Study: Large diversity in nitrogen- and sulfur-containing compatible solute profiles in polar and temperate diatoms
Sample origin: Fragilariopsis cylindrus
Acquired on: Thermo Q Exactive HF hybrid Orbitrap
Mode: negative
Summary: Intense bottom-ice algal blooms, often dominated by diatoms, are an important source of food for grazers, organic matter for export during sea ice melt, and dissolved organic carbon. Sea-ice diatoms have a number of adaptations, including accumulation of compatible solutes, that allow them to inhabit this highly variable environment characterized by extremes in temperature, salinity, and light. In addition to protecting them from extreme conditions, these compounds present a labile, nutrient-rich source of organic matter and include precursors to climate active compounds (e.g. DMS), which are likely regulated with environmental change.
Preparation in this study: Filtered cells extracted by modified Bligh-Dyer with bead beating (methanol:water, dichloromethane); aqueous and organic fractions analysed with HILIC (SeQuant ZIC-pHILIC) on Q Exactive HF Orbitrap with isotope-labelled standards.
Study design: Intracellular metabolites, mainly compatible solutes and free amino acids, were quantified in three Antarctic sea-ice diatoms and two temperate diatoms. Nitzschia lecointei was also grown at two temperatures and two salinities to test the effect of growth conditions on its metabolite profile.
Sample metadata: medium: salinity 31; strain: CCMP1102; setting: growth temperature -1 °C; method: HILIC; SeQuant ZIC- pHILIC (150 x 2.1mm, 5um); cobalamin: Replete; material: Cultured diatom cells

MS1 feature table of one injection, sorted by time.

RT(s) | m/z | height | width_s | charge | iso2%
913 | 113.035 | 2.2e5 | 22 | - | -
913 | 216.089 | 2.2e5 | 18 | - | -
913 | 150.030 | 2.1e5 | 15 | - | -
913 | 135.055 | 2.1e5 | 15 | - | -
913 | 140.046 | 1.8e5 | 9 | - | -
913 | 166.061 | 1.8e5 | 11 | - | -
913 | 133.040 | 1.7e5 | 6 | - | -
913 | 191.093 | 1.5e5 | 9 | - | -
913 | 225.089 | 1.3e5 | 8 | - | -
913 | 183.067 | 1.3e5 | 7 | - | -
913 | 205.073 | 9.5e4 | 8 | - | -
914 | 99.019 | 3.1e5 | 6 | - | -
914 | 164.046 | 1.4e5 | 19 | - | -
914 | 72.992 | 9.4e4 | 7 | - | -
915 | 146.024 | 1.2e5 | 11 | - | -
917 | 140.965 | 2.4e5 | 54 | - | -
918 | 237.124 | 1.3e5 | 23 | - | -
918 | 96.976 | 1.2e5 | 23 | - | -
919 | 467.175 | 1.2e5 | 7 | - | -
920 | 133.051 | 3.5e5 | 7 | - | -
920 | 61.027 | 3.0e5 | 28 | - | -
920 | 116.024 | 1.5e5 | 12 | - | -
920 | 108.056 | 1.2e5 | 4 | - | -
921 | 117.928 | 9.8e4 | 11 | - | -
921 | 61.002 | 5.5e5 | 8 | - | -
921 | 141.001 | 1.9e5 | 79 | - | -
922 | 60.957 | 3.3e5 | 39 | - | -
923 | 137.940 | 2.1e5 | 13 | - | -
923 | 61.009 | 1.8e5 | 23 | - | -
926 | 61.036 | 3.3e5 | 24 | - | -
926 | 135.944 | 3.1e5 | 38 | - | -
926 | 114.935 | 1.5e5 | 35 | - | -
928 | 60.979 | 3.1e5 | 23 | - | -
929 | 61.005 | 2.4e5 | 21 | - | -
929 | 91.021 | 1.4e5 | 21 | - | -
929 | 123.901 | 1.2e5 | 24 | - | -
930 | 165.019 | 6.7e5 | 14 | - | -
930 | 157.012 | 1.4e5 | 8 | - | -
930 | 190.974 | 1.0e5 | 9 | - | -
932 | 61.115 | 4.9e5 | 25 | - | -
932 | 121.028 | 3.1e5 | 14 | - | -
933 | 138.019 | 7.0e4 | 9 | - | -
935 | 66.009 | 3.7e5 | 8 | - | -
935 | 227.430 | 1.3e5 | 7 | - | -
935 | 204.089 | 1.1e5 | 9 | - | -
935 | 148.952 | 8.0e4 | 8 | - | -
936 | 152.046 | 1.3e5 | 11 | - | -
936 | 108.056 | 8.8e4 | 5 | - | -
937 | 130.040 | 6.1e5 | 13 | - | -
937 | 90.009 | 4.3e5 | 12 | - | -
937 | 60.869 | 3.7e5 | 7 | - | -
937 | 146.071 | 1.9e5 | 45 | - | -
937 | 96.056 | 1.8e5 | 25 | - | -
937 | 133.040 | 1.5e5 | 10 | - | -
937 | 225.089 | 1.3e5 | 29 | - | -
940 | 60.958 | 2.4e5 | 8 | - | -
940 | 137.035 | 1.6e5 | 10 | - | -
940 | 61.009 | 1.4e5 | 9 | - | -
941 | 134.071 | 1.5e5 | 5 | - | -
941 | 94.029 | 1.5e5 | 19 | - | -
941 | 60.975 | 1.4e5 | 6 | - | -
941 | 134.981 | 1.2e5 | 13 | - | -
941 | 150.030 | 1.0e5 | 8 | - | -
943 | 60.869 | 6.3e5 | 30 | - | -
943 | 172.976 | 1.7e5 | 21 | - | -
943 | 87.019 | 1.3e5 | 24 | - | -
944 | 61.115 | 6.6e5 | 4 | - | -
944 | 173.082 | 1.8e5 | 32 | - | -
944 | 146.035 | 1.8e5 | 13 | - | -
944 | 164.046 | 1.7e5 | 9 | - | -
944 | 112.998 | 1.6e5 | 69 | - | -
944 | 165.077 | 1.5e5 | 8 | - | -
944 | 183.067 | 1.3e5 | 9 | - | -
944 | 161.083 | 1.3e5 | 8 | - | -
944 | 113.035 | 1.3e5 | 20 | - | -
945 | 61.017 | 3.9e5 | 22 | - | -
945 | 156.942 | 1.8e5 | 38 | - | -
946 | 60.973 | 2.0e5 | 10 | - | -
946 | 148.961 | 1.6e5 | 18 | - | -
946 | 100.039 | 1.4e5 | 12 | - | -
947 | 143.107 | 1.5e5 | 15 | - | -
947 | 61.010 | 1.4e5 | 9 | - | -
947 | 228.070 | 1.4e5 | 6 | - | -
949 | 60.979 | 2.7e5 | 17 | - | -
950 | 61.115 | 5.7e5 | 8 | - | -
951 | 180.958 | 1.7e5 | 20 | - | -
952 | 82.029 | 6.7e5 | 15 | - | -
952 | 131.035 | 6.3e5 | 18 | - | -
952 | 134.035 | 5.8e5 | 11 | - | -
952 | 124.051 | 4.7e5 | 6 | - | -
952 | 159.067 | 4.2e5 | 12 | - | -
952 | 123.055 | 4.0e5 | 14 | - | -
952 | 147.067 | 3.4e5 | 12 | - | -
952 | 97.040 | 2.9e5 | 8 | - | -
952 | 67.029 | 2.3e5 | 6 | - | -
952 | 160.051 | 1.8e5 | 10 | - | -
952 | 116.024 | 1.7e5 | 18 | - | -
952 | 164.082 | 1.5e5 | 23 | - | -
952 | 191.093 | 1.4e5 | 10 | - | -
952 | 139.050 | 1.2e5 | 7 | - | -
